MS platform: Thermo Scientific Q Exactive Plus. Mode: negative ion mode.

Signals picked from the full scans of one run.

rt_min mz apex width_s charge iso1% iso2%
9.41 269.1396 1.3e5 4 1 18 -
9.41 521.2394 1.2e5 4 1 29 -
9.41 538.2296 1.2e5 4 1 27 -
9.41 395.0748 1.1e5 4 1 20 -
9.41 373.0930 1.1e5 4 1 20 -
9.41 575.2346 1.1e5 5 1 31 -
9.41 363.0642 7.9e4 4 1 20 28
9.41 686.3403 7.6e4 3 1 36 -
9.42 349.1770 2.3e5 4 1 17 6
9.42 309.0769 1.0e5 4 1 18 -
9.44 489.3223 3.6e5 4 1 30 -
9.44 287.0563 1.4e5 4 1 15 -
9.44 531.2995 1.2e5 3 1 26 -
9.44 393.1951 1.9e5 4 1 20 -
9.44 579.3175 8.1e4 7 1 34 -
9.46 193.0870 6.2e5 4 1 11 -
9.46 389.1243 3.8e5 4 1 21 -
9.46 234.1137 3.1e5 4 1 14 -
9.46 151.0401 1.1e5 5 - - -
9.46 382.2233 7.4e4 4 - - -
9.47 470.2296 5.6e5 6 1 28 5
9.47 453.2856 2.7e5 3 1 27 -
9.47 407.2802 1.6e5 3 1 38 -
9.47 533.2258 1.0e5 6 1 32 -
9.47 303.2178 8.7e4 9 - - -
9.47 665.2656 7.6e4 8 1 38 -
9.48 654.3145 4.5e5 3 1 36 -
9.48 613.3009 1.8e5 4 1 36 -
9.48 627.2960 7.7e4 3 1 35 -
9.48 659.3061 7.5e4 3 1 48 -
9.48 676.3354 7.4e4 7 1 45 -
9.49 1183.6681 1.3e5 2 1 71 -
9.49 267.1240 7.5e4 4 - - -
9.50 589.3035 5.9e5 4 1 34 -
9.50 1185.6837 4.1e5 3 1 72 -
9.50 549.3434 2.0e5 5 1 38 -
9.50 1123.6296 8.0e4 4 1 78 -
9.51 615.3160 5.0e5 4 1 37 12
9.51 629.3115 2.9e5 4 1 40 -
9.51 678.3503 2.8e5 4 1 34 8
9.51 373.1868 2.6e5 6 1 19 -
9.51 649.3079 2.5e5 3 1 36 -
9.51 693.2597 1.7e5 4 1 42 30
9.51 573.2925 1.2e5 5 - - -
9.51 631.2992 1.0e5 4 1 49 -
9.51 148.3352 7.5e4 3 - - -
9.52 91.0037 2.3e5 314 - - -
9.52 661.3222 2.2e5 4 1 37 8
9.52 678.3118 1.3e5 5 1 45 -
9.52 271.1553 1.2e5 5 1 19 -
9.52 511.3272 8.1e4 4 1 21 -
9.54 537.1801 2.3e5 3 1 33 -
9.54 359.2077 2.0e5 5 1 22 -
9.54 712.3028 1.2e5 3 1 34 -
9.54 272.0930 8.5e4 3 1 17 -
9.55 507.2342 4.2e5 4 2 54 -
9.55 573.2553 1.3e5 3 2 65 -
9.55 969.5078 1.1e5 4 1 63 24
9.55 499.3278 9.3e4 5 1 35 -
9.56 619.2600 1.1e5 5 1 30 -
9.57 543.2814 1.5e5 3 1 29 -
9.57 464.2766 1.2e5 3 1 24 -
9.59 467.2648 8.9e4 3 1 27 -
9.59 327.1815 3.4e5 3 1 16 -
9.59 567.2996 1.2e5 4 1 35 -
9.59 443.1746 9.3e4 3 1 23 -
9.59 421.2596 8.6e4 3 1 25 -
9.59 295.1553 8.2e4 4 1 18 -
9.61 477.2497 8.7e4 3 1 31 -
9.61 398.2298 8.1e4 3 - - -
9.62 349.2135 2.1e5 3 1 21 -
9.62 395.2190 1.0e5 3 1 21 -
9.63 163.0402 5.9e5 4 1 9 -
9.63 390.0833 4.9e5 4 1 21 3
9.63 412.1041 2.2e5 3 1 25 -
9.63 165.0556 1.7e5 4 1 11 -
9.63 428.2114 1.7e5 3 1 25 -
9.63 162.0321 9.7e4 4 - - -
9.64 693.3341 2.0e5 3 1 34 -
9.64 529.3388 1.7e5 3 1 30 -
9.64 517.3175 1.7e5 3 1 33 -
9.64 273.1710 1.6e5 18 1 17 -
9.64 556.1463 7.8e4 4 1 36 -
9.66 415.1794 1.2e5 4 1 18 -
9.68 756.3520 8.6e4 3 1 32 -
9.70 515.2686 4.0e5 3 1 30 3
9.70 1199.1326 1.2e5 3 3 188 -
9.70 663.2871 1.1e5 3 1 32 -
9.71 605.2986 1.0e5 3 1 36 -
9.72 422.1857 2.1e5 4 1 20 -
9.74 527.2514 2.9e5 4 1 28 5
9.75 371.1713 2.7e5 6 1 19 -
9.75 527.3229 9.0e4 7 1 34 -
9.77 737.3602 1.7e5 3 1 43 9
9.77 301.2022 1.2e5 9 1 19 -
9.77 307.0727 7.7e4 4 1 21 -
9.78 462.1561 8.1e4 3 1 28 -
9.79 623.3452 2.2e5 6 1 37 -
9.79 397.1692 8.9e4 3 1 19 -
9.80 475.2340 1.4e5 3 1 27 -
9.81 783.3885 8.0e5 3 1 39 11
9.81 800.3794 7.4e4 3 1 45 -
9.82 499.3281 1.1e5 4 1 35 -
9.83 327.2180 1.0e5 7 1 21 -
9.83 707.3137 8.4e4 4 1 37 -
9.84 146.9660 5.7e5 20 - - -
9.84 503.3382 1.5e5 3 1 32 -
9.84 549.3438 1.5e5 3 1 30 -
9.84 383.1715 1.1e5 5 1 22 -
9.85 407.2806 2.4e5 6 1 25 4
9.87 781.4094 1.5e5 3 1 40 -
9.88 497.3125 1.1e5 5 1 30 -
9.88 442.1908 9.4e4 3 1 30 -
9.89 489.3224 5.5e5 4 1 32 6
9.90 432.2426 3.0e5 4 1 20 4
9.90 453.2857 1.3e5 7 1 29 -
9.90 287.1866 7.7e4 4 1 18 -
9.91 468.2141 3.0e5 4 1 28 4
9.93 827.4159 6.2e5 3 1 43 12
9.93 445.1903 2.1e5 4 1 24 -
9.93 517.3172 6.5e5 3 1 33 6
9.95 249.1134 1.3e5 3 1 15 -
9.95 371.2441 9.1e4 6 1 25 -
9.95 751.3615 7.7e4 3 1 37 -
9.96 589.3036 7.3e4 3 1 35 -
9.98 412.1803 5.2e5 3 1 21 4
9.99 825.4372 1.3e5 3 1 42 -
10.00 493.1507 6.2e5 8 1 31 -
10.00 469.2810 8.5e4 4 1 29 -
10.01 443.1747 2.5e5 3 1 25 -
10.03 871.4686 6.0e5 3 1 44 13
10.04 273.1710 1.1e5 3 1 15 -
10.05 487.2373 7.3e5 4 1 28 3
10.06 489.3224 2.2e5 4 1 35 6
10.06 535.3280 1.9e5 3 1 33 -
10.06 146.9660 5.7e5 6 - - -
10.06 468.2141 5.4e5 3 1 25 5
10.07 485.1854 8.7e4 4 1 31 -
10.07 485.2216 7.3e4 4 1 26 -
10.08 513.3436 3.7e5 4 1 30 7
10.09 869.4898 1.1e5 3 1 46 -
10.09 583.1826 8.6e4 3 1 33 -
10.13 915.4979 5.6e5 3 1 46 14
10.13 291.1718 2.6e5 5 1 16 -
10.13 768.4053 1.3e5 11 1 44 11
10.13 337.1773 1.2e5 5 1 21 -
10.13 407.2806 9.0e4 3 1 30 -
10.17 146.9661 5.5e5 11 - - -
10.17 281.0885 3.3e5 4 1 7 7
10.17 504.2930 2.6e5 4 1 26 -
10.17 489.3226 2.0e5 4 1 29 5
10.17 429.1950 1.4e5 3 1 27 -
10.17 214.1452 1.1e5 4 1 11 -
10.18 470.2299 8.0e5 3 1 27 5
10.18 225.1135 6.5e5 3 1 11 -
10.18 181.1237 2.7e5 3 1 12 -
10.18 341.1972 1.4e5 4 1 23 -
10.19 475.2341 9.9e4 5 1 29 -
10.19 913.5189 8.4e4 4 1 52 -
10.20 385.1872 4.4e5 7 1 20 3
10.20 393.2651 1.6e5 3 1 29 -
10.21 503.3383 1.1e5 4 1 30 -
10.22 959.5085 4.6e5 3 1 48 17
10.22 431.1829 7.8e4 4 1 24 -
10.23 505.2450 1.1e5 4 1 30 -
10.25 350.1647 4.3e5 4 1 16 4
10.25 605.2987 4.2e5 4 1 34 -
10.25 381.2287 4.2e5 4 1 23 -
10.25 487.3070 1.2e5 4 1 33 -
10.27 957.5293 8.4e4 3 1 49 -
10.28 290.1435 2.0e5 9 1 18 5
10.29 511.3281 3.6e5 4 1 31 -
10.30 567.2999 1.2e5 4 1 33 -
10.31 467.2652 3.1e5 4 1 30 -
10.31 607.3145 1.1e5 4 1 35 -
10.32 421.2599 3.9e5 4 1 29 4
10.32 1003.5363 3.8e5 3 1 55 18
10.32 359.2080 7.5e4 8 - - -
10.32 163.0403 7.4e4 6 - - -
10.32 146.9661 5.8e5 3 - - -
10.33 499.3284 1.1e5 4 1 26 -
10.34 450.2977 1.7e5 4 1 27 -
10.34 278.1434 1.0e5 7 1 13 -
10.34 214.1452 1.2e5 4 1 13 -
10.34 333.1711 1.1e5 3 1 22 -
10.34 498.2900 8.3e4 3 1 33 -
10.36 489.3225 2.5e5 3 1 31 5
10.36 493.1507 2.8e5 4 1 29 5
10.36 387.2028 1.3e5 4 1 19 -
10.36 535.3281 1.2e5 4 1 31 -
10.36 475.2679 1.1e5 3 1 30 -
10.37 384.2505 9.0e4 3 - - -
10.38 146.9660 6.0e5 13 - - -
10.38 549.3436 3.9e5 3 1 34 6
10.38 503.3380 3.8e5 3 1 33 6
10.40 1047.5641 3.5e5 3 1 55 18
10.41 484.2741 1.9e5 3 1 28 -
10.42 381.2284 2.1e5 4 1 24 -
10.43 251.1291 6.7e5 4 1 14 -
10.43 485.1853 1.9e5 4 1 28 -
10.44 225.1134 2.6e5 5 1 12 -
10.44 279.1604 2.3e5 4 1 17 -
10.45 497.3122 2.0e5 4 1 28 32
10.45 517.3172 8.6e4 4 1 35 -
10.46 660.3421 8.3e4 3 1 41 -
10.47 285.1134 5.3e5 4 1 19 -
10.47 343.2127 5.1e5 4 1 20 -
10.47 657.3506 8.3e4 4 1 38 -
10.48 1091.5708 2.9e5 3 1 54 19
10.48 482.2299 1.2e5 5 1 33 -
10.49 514.2845 7.3e5 3 1 29 -
10.49 607.3140 1.7e5 5 1 36 -
10.51 430.2270 1.1e5 5 1 27 -
10.51 483.3329 7.5e4 5 1 32 -
10.53 178.9780 1.0e5 109 - - -
10.53 253.1084 7.9e4 3 1 17 -
10.55 373.1750 1.1e5 4 1 23 -
10.55 626.3545 9.6e4 3 1 30 -
10.55 1135.5984 2.4e5 3 1 61 24
10.55 227.1292 2.3e5 4 1 16 -
10.55 529.3386 2.1e5 3 1 28 -
10.58 473.2184 4.1e5 4 1 29 -
10.58 487.3069 2.7e5 3 1 30 -
10.58 450.2977 1.0e5 5 1 28 -
10.59 146.9661 6.0e5 5 - - -
10.59 517.3175 2.0e5 3 1 29 -
10.60 485.2218 1.2e5 4 1 28 -
10.61 271.0615 6.7e5 4 1 16 2
10.61 527.3231 8.9e4 7 1 32 -
10.63 1179.6253 1.8e5 3 1 67 26
10.63 489.3226 1.6e5 4 1 31 6
10.63 497.3124 1.0e5 3 1 32 -
10.63 503.3384 8.9e4 3 1 31 -
10.64 432.2427 9.8e4 3 1 25 -
10.64 609.3297 7.3e4 6 1 44 -
10.64 515.2687 2.1e5 3 1 31 -
10.64 482.2301 1.5e5 3 1 32 -
10.64 531.3000 1.5e5 4 1 32 -
10.64 499.3282 1.0e5 3 1 32 18
10.66 501.2137 1.8e5 4 1 29 -
10.66 537.2896 1.6e5 4 1 36 -
10.66 443.2112 1.5e5 4 1 23 -
10.67 345.2285 2.8e5 4 1 21 -
10.67 485.1854 2.6e5 4 1 27 -
10.67 393.2650 1.3e5 5 1 26 -
10.68 407.2805 5.6e5 3 1 24 4
10.68 453.2860 3.6e5 7 1 28 -
10.68 477.2496 1.9e5 3 1 33 -
10.68 430.2271 1.1e5 4 1 26 -
10.69 146.9661 5.6e5 5 - - -
10.69 405.2648 1.7e5 3 1 24 -
10.69 409.1842 8.9e4 4 1 19 -
10.73 513.3437 4.3e5 3 1 30 6
10.73 357.0866 1.5e5 3 1 19 9
10.73 293.0705 1.0e5 3 - - -
10.76 607.3141 3.6e5 4 1 41 -
10.76 1135.5988 8.8e4 4 1 59 19
10.78 327.2179 1.8e5 6 1 22 -
10.78 491.1350 2.8e5 4 1 31 6
10.78 373.2234 1.2e5 3 1 24 -
10.78 248.1294 1.0e5 4 1 16 -
10.79 146.9660 5.8e5 5 - - -
10.79 499.3279 2.8e5 2 1 30 -
10.79 487.3066 1.5e5 3 1 33 -
10.79 484.2455 1.1e5 3 1 36 -
10.79 533.3123 8.2e4 4 1 42 -
10.80 483.3329 2.5e5 3 1 31 6
10.80 657.1979 1.5e5 3 1 40 12
10.80 451.2703 1.4e5 3 1 25 -
10.80 233.0821 1.1e5 5 1 15 -
10.80 768.4049 1.1e5 3 1 42 -
10.81 405.2647 8.6e4 4 1 27 -
10.83 227.1291 1.5e5 4 - - -
10.83 430.2270 8.9e4 4 - - -
10.84 432.2428 2.2e5 3 1 24 -
10.85 471.2427 9.4e4 4 1 29 -
10.87 499.3282 2.7e5 3 1 29 48
10.88 611.3453 3.0e5 9 1 34 7
10.88 379.2130 2.8e5 3 1 26 -
10.88 489.3227 1.3e5 3 1 34 -
10.88 315.1818 7.5e4 3 1 16 -
10.89 146.9661 5.8e5 6 - - -
10.89 547.3295 3.7e5 3 1 36 -
10.89 151.0766 1.1e5 4 1 9 -
10.89 503.3388 1.0e5 3 1 31 -
10.89 377.1975 8.4e4 4 1 31 -
10.89 248.0978 1.4e5 3 1 14 -
10.90 450.2978 7.6e4 3 1 32 -
10.92 603.2832 8.3e4 3 1 36 -
10.92 495.3333 7.4e4 4 1 28 -
10.93 568.2954 2.5e5 4 1 30 -
10.93 481.3174 2.2e5 4 1 31 -
10.94 334.1697 2.9e5 7 1 15 4
10.95 423.2756 2.6e5 3 1 24 -
10.95 393.2650 1.3e5 3 1 26 -
10.96 768.4053 1.2e5 4 1 46 -
10.96 431.2110 9.4e4 4 1 19 -
10.96 367.2117 9.0e4 6 1 23 -
10.97 235.0978 9.5e4 4 - - -
10.98 511.3279 2.4e5 7 1 33 -
10.98 401.0880 9.9e4 4 1 25 -
10.99 347.1866 2.2e5 3 1 24 -
10.99 657.1980 1.5e5 4 1 40 12
10.99 513.3440 1.4e5 10 1 31 -
10.99 328.0958 8.4e4 3 2 39 -
11.00 589.3035 4.3e5 4 1 40 8
11.01 227.1291 8.0e5 6 1 13 -
11.02 407.2803 8.2e5 4 1 27 5
11.03 453.2859 7.5e5 4 1 27 5
11.03 391.2492 3.4e5 3 1 24 3
11.03 201.1498 8.4e4 4 - - -
11.04 503.3380 9.2e4 3 1 33 -
11.04 549.3437 8.1e4 3 1 34 -
11.05 369.0593 1.1e5 4 1 21 -
11.06 483.3329 7.5e5 3 1 31 6
11.06 343.1189 7.0e5 4 1 22 3
11.06 333.0902 3.4e5 4 1 22 30
11.06 411.1063 2.0e5 4 1 20 -
11.06 365.1007 1.1e5 4 1 20 -
11.06 501.2861 9.7e4 3 1 36 -
11.07 283.1190 3.2e5 4 1 13 -
11.07 329.1397 1.9e5 4 1 23 -
11.08 469.2807 8.1e5 3 1 26 5
11.08 423.2754 3.5e5 3 1 26 -
11.08 430.2272 1.1e5 3 1 30 -
11.09 491.1350 4.7e5 9 1 29 6
11.09 479.3017 1.4e5 4 1 31 -
11.09 525.2361 7.5e4 4 1 28 -
11.10 242.1765 5.8e5 4 1 14 -
11.10 259.1818 1.1e5 4 1 17 -
11.10 397.1803 8.1e4 4 1 21 -
11.11 191.0352 1.5e5 4 1 9 -
11.11 451.2703 1.4e5 5 1 26 -
11.11 513.2896 8.4e4 3 1 30 -
11.12 453.2860 7.3e5 3 1 27 -
11.12 497.3488 4.5e5 3 1 31 6
11.13 348.1489 1.9e5 4 1 19 -
11.14 445.1142 5.7e5 3 1 23 5
11.14 471.2422 1.1e5 5 1 24 -
11.15 455.2664 2.0e5 4 1 26 -
11.16 373.1693 7.3e4 5 1 22 -
11.16 289.0985 1.1e5 3 1 19 -
11.16 345.1822 1.1e5 3 1 19 -
11.17 331.2493 7.3e4 3 1 17 -
11.18 375.1850 8.6e4 4 1 21 -
11.19 611.3452 4.4e5 5 1 37 8
11.19 535.1462 4.4e5 3 1 28 5
11.19 358.1698 1.2e5 6 1 21 -
11.20 146.9661 6.2e5 17 - - -
11.20 283.1554 6.1e5 3 1 15 -
11.20 487.3069 2.0e5 3 1 28 -
11.21 499.3282 2.8e5 3 1 28 20
11.23 397.1693 1.0e5 4 1 27 -
11.23 387.2030 8.5e4 3 1 22 -
11.24 530.3335 8.1e4 3 1 24 -
11.25 146.9661 6.3e5 3 - - -
11.27 461.2550 8.0e5 3 1 31 5
11.27 379.0438 2.8e5 4 1 22 -
11.27 481.3174 2.7e5 4 1 30 -
11.27 463.3069 1.5e5 4 1 29 -
11.27 524.2510 1.0e5 3 1 32 -
11.28 519.2605 2.1e5 4 1 27 -
11.28 495.3332 1.9e5 4 1 33 -
11.28 522.2349 9.7e4 4 1 26 -
11.28 417.2499 7.4e4 4 - - -
11.29 399.1850 5.3e5 3 1 21 4
11.29 405.2649 1.9e5 7 1 28 -
11.30 465.3223 2.9e5 4 1 31 -
11.31 491.1351 4.7e5 4 1 30 -
11.31 637.3246 2.3e5 5 1 42 10
11.31 475.2683 2.2e5 4 1 24 -
11.31 304.1591 2.0e5 6 1 15 -
11.31 227.1292 1.5e5 4 1 14 -
11.31 492.2965 1.2e5 4 - - -
11.31 470.2760 1.1e5 4 - - -
11.31 471.3117 9.7e4 3 - - -
11.32 392.2295 3.3e5 3 - - -
11.32 397.2215 2.3e5 4 1 16 -
11.32 414.2497 1.3e5 3 - - -
11.32 641.3919 9.7e4 3 - - -
11.32 605.2989 8.7e4 4 - - -
11.33 641.3002 1.0e5 3 1 45 -
11.35 469.0755 7.2e5 3 1 26 6
11.35 464.0837 3.8e5 3 1 23 -
11.35 486.0658 3.3e5 3 1 22 -
11.35 121.0294 2.5e5 14 - - -
11.35 501.0130 1.8e5 3 - - -
11.35 508.0866 1.6e5 4 1 28 -
11.35 487.3067 1.4e5 3 1 33 -
11.35 825.1894 1.2e5 3 - - -
11.35 451.2702 1.2e5 8 1 27 -
11.35 486.1043 1.0e5 3 - - -
11.35 537.0635 7.9e4 3 - - -
11.35 919.3933 1.7e5 3 1 57 15
11.35 281.1033 7.8e4 4 - - -
11.36 553.2875 1.4e5 3 - - -
11.36 505.2450 9.7e4 4 - - -
11.38 810.4337 9.9e4 3 1 40 -
11.39 89.0244 5.7e5 5 - - -
11.39 443.2110 5.6e5 3 1 24 -
